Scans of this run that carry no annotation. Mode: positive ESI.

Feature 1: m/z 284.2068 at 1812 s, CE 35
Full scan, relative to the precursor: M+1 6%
133.049 2
177.072 1
239.130 100
240.201 9
266.898 1

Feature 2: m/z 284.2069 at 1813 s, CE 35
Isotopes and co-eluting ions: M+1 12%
133.080 2
239.086 100
240.196 7

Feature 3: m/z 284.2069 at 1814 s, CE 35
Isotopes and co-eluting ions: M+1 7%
133.016 2
239.093 100
240.156 7

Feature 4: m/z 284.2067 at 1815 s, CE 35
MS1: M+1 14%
133.174 1
239.115 100
240.068 7

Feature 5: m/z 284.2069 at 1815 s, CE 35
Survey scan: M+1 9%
133.030 2
177.116 1
239.134 100
240.073 7

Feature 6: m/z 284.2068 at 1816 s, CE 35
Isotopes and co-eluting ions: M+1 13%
133.134 2
177.095 1
239.112 100
240.208 8

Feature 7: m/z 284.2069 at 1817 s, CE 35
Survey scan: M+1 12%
133.037 1
177.125 1
239.141 100
240.148 9

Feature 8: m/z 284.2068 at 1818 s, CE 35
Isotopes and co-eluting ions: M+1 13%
133.098 2
177.143 1
239.190 100
240.159 8

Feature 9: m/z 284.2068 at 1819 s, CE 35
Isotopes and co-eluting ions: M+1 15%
133.141 2
177.176 1
239.085 100
240.095 9

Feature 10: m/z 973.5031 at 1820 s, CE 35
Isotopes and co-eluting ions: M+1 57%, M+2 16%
413.392 6
425.309 5
435.478 17
441.286 7
453.438 78
471.212 87
488.772 11
583.366 6
611.280 18
629.199 85
635.247 28
646.302 17
647.038 100
665.124 27
793.251 6
810.902 27
827.076 97
908.474 86
909.480 37
910.555 17
940.403 20
941.419 6

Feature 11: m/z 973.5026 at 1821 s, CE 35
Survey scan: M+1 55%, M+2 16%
407.359 6
435.254 18
441.349 10
453.358 73
471.191 74
565.389 6
611.312 21
629.214 76
634.639 8
635.241 26
646.947 89
664.308 6
665.074 22
793.233 8
797.002 6
810.976 22
826.523 13
827.190 100
908.391 47
909.440 23
910.613 6
940.362 10

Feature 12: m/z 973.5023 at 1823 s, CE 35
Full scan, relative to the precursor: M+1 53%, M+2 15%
305.243 3
413.411 4
435.293 11
441.179 4
453.297 70
471.241 67
488.691 6
565.503 3
581.279 3
611.433 14
629.189 62
634.979 22
646.885 80
664.364 3
664.985 16
792.907 9
808.831 3
810.904 15
827.105 100
908.552 15
909.529 7
940.454 5

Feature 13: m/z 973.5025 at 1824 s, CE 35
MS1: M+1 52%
305.152 3
407.476 4
413.365 3
425.370 3
435.263 9
441.435 5
453.243 47
471.171 57
488.970 6
611.230 14
629.226 48
635.129 20
646.396 8
647.009 57
664.535 3
665.138 11
793.220 5
797.036 2
811.067 12
827.089 100
908.352 9
909.353 4

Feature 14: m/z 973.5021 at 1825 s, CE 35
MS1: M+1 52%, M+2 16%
305.209 3
407.327 3
413.258 5
435.421 9
441.326 7
453.273 52
470.677 6
471.338 54
488.464 3
489.258 4
611.324 17
629.265 47
635.139 21
646.422 8
647.087 53
664.944 15
793.185 7
811.070 10
827.155 100
908.513 8
909.639 3
940.155 3

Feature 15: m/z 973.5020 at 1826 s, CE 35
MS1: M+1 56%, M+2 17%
305.157 3
407.308 2
413.377 5
425.244 2
435.400 9
441.200 6
453.275 55
471.212 58
488.773 6
593.402 2
611.364 13
629.202 47
635.074 15
646.392 11
647.049 48
665.114 12
792.953 7
797.194 2
810.926 10
827.075 100
908.480 7
909.485 4

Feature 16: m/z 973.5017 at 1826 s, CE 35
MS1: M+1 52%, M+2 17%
407.402 7
413.314 4
423.252 2
435.403 9
441.426 9
453.323 51
471.220 51
488.717 6
565.323 5
583.329 3
593.296 2
611.313 14
629.258 50
635.137 14
646.990 50
664.902 12
793.164 5
809.067 2
811.137 8
827.184 100
908.588 4
909.494 2

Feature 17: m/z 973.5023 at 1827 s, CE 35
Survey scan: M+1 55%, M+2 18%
305.114 3
407.431 4
413.262 4
425.398 3
435.372 10
441.314 7
453.257 47
471.250 55
488.752 7
565.307 3
593.320 3
611.334 13
629.183 44
635.108 18
646.906 50
664.971 12
793.036 4
811.115 10
826.580 11
827.266 100
908.420 6
909.556 4

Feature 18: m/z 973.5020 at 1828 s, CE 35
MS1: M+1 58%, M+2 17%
407.270 3
413.297 5
435.287 10
441.302 6
453.270 43
471.219 45
488.137 2
488.813 4
581.295 2
593.025 2
611.305 13
628.727 4
629.341 38
635.119 17
646.880 47
664.903 15
793.007 5
809.053 2
811.094 10
827.139 100
908.500 11
909.492 5

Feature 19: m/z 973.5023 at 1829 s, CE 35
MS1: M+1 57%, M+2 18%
407.448 4
413.206 3
425.478 4
435.401 9
441.388 5
453.276 54
470.672 6
471.339 47
488.493 3
565.450 4
593.383 3
611.289 11
629.217 40
635.070 15
647.074 48
664.915 11
792.852 4
810.986 7
827.095 100
908.475 23
909.431 11
910.411 5

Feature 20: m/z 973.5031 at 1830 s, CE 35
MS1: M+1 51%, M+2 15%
305.228 2
413.198 5
435.372 10
441.354 6
453.242 45
471.173 45
488.820 4
611.234 15
629.174 39
635.114 17
646.948 47
664.435 2
665.102 7
793.177 4
796.906 2
811.018 7
827.055 100
908.425 28
909.462 14
910.390 6
940.447 5
941.514 2

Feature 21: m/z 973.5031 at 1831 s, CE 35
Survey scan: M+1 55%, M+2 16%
407.261 4
435.345 8
441.389 5
453.273 54
470.465 3
471.274 54
489.036 6
593.241 3
611.316 13
629.184 51
635.143 17
646.316 6
647.049 60
665.066 11
796.865 3
810.817 8
826.602 9
827.266 100
908.460 63
909.440 37
910.376 13
940.452 9

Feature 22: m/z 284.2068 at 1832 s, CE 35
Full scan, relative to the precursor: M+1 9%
133.074 1
177.117 1
239.096 100
240.174 7

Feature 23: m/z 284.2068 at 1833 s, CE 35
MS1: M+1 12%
133.137 1
239.132 100
240.068 8

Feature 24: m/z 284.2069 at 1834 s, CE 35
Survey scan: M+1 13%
133.129 2
177.033 1
239.116 100
240.012 8
266.939 1

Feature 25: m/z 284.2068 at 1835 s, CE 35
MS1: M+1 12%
133.096 1
239.159 100
240.214 7

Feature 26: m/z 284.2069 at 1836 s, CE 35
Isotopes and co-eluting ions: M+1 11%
133.087 2
177.128 1
239.098 100
240.199 7

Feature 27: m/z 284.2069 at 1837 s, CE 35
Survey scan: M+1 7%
133.084 1
239.073 100
240.182 7

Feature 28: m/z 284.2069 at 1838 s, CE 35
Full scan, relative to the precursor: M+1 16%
133.113 1
239.109 100
240.167 7

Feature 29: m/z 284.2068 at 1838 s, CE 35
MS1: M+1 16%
88.967 1
132.969 2
177.035 1
239.149 100
240.127 10

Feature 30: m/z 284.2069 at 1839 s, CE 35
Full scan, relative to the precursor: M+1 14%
133.032 2
176.968 1
239.174 100
240.226 7

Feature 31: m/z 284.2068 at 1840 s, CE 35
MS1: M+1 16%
133.109 2
239.131 100
240.260 7

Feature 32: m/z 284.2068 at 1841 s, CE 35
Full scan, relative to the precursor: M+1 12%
133.088 2
177.124 1
239.084 100
240.085 8

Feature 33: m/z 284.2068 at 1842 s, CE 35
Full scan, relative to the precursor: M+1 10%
89.097 1
133.106 2
177.091 1
239.141 100
240.141 7

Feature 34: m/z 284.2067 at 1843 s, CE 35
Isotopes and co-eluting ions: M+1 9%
133.070 1
177.188 1
239.152 100
240.224 7

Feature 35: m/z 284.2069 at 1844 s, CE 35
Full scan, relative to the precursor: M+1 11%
177.191 1
239.134 100
240.147 8

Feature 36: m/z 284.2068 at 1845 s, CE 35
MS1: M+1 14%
133.118 2
239.117 100
240.077 9

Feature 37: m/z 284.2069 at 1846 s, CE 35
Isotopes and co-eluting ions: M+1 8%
133.138 1
239.111 100
240.175 8

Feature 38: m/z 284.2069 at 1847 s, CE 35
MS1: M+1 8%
133.135 1
239.147 100
240.150 9

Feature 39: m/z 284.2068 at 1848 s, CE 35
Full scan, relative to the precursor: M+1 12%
133.036 1
177.200 1
239.118 100
240.114 8

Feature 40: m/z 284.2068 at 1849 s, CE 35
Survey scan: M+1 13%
133.116 2
239.065 100
240.150 9

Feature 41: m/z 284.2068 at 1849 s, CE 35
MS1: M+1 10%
133.024 1
239.073 100
240.116 8

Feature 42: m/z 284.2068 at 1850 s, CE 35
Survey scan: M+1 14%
133.121 1
239.119 100
240.117 7

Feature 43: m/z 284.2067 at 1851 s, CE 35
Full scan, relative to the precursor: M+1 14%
133.050 1
177.144 1
239.130 100
240.246 7

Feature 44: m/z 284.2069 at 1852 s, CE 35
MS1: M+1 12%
133.139 1
177.112 1
239.087 100
240.098 8

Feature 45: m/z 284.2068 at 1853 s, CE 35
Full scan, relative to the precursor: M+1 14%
133.008 1
239.082 100
240.063 8

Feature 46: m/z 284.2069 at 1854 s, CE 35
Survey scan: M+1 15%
133.094 2
177.152 1
239.132 100
240.222 7

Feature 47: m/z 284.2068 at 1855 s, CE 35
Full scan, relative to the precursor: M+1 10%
239.090 100
240.113 7

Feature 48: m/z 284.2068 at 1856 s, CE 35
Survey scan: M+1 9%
133.088 1
239.151 100
240.220 8

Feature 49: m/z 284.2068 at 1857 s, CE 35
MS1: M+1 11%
133.091 1
177.092 1
239.133 100
240.188 8

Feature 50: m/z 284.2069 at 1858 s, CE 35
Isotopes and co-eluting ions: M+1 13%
133.134 2
176.985 1
239.127 100
240.082 8
267.145 1

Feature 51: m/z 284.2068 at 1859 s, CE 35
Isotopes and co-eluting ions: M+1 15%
133.116 2
177.154 1
239.157 100
240.171 7

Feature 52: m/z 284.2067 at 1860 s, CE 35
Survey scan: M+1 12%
133.063 2
177.037 1
239.162 100
240.248 7

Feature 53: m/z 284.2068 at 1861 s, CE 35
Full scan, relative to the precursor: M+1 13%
133.079 1
177.114 1
239.129 100
240.124 9

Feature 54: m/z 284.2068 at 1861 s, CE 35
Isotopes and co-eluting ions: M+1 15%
133.104 2
177.169 1
239.104 100
240.089 7

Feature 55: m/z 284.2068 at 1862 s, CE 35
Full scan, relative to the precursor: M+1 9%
133.091 1
177.121 1
239.127 100
240.103 8
267.087 1

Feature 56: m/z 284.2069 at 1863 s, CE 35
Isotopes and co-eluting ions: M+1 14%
133.118 1
177.106 1
239.126 100
240.157 10

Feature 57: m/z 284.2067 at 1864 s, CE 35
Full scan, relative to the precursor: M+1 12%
133.114 2
177.199 1
239.155 100
240.167 8

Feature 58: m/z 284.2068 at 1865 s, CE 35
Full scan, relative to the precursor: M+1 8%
133.126 2
239.173 100
240.215 8

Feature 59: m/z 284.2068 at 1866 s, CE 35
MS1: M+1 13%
133.098 2
177.031 1
239.099 100
240.174 8

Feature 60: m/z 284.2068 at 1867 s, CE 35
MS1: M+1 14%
133.144 2
177.128 1
239.169 100
240.169 8

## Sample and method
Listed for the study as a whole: Lotus japonicus, blank sample
Mass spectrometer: LTQ-FT (Thermo Fisher Scientific)
Run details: ecotype: MG-20; tissue: flower; organism: Lotus japonicus
Study: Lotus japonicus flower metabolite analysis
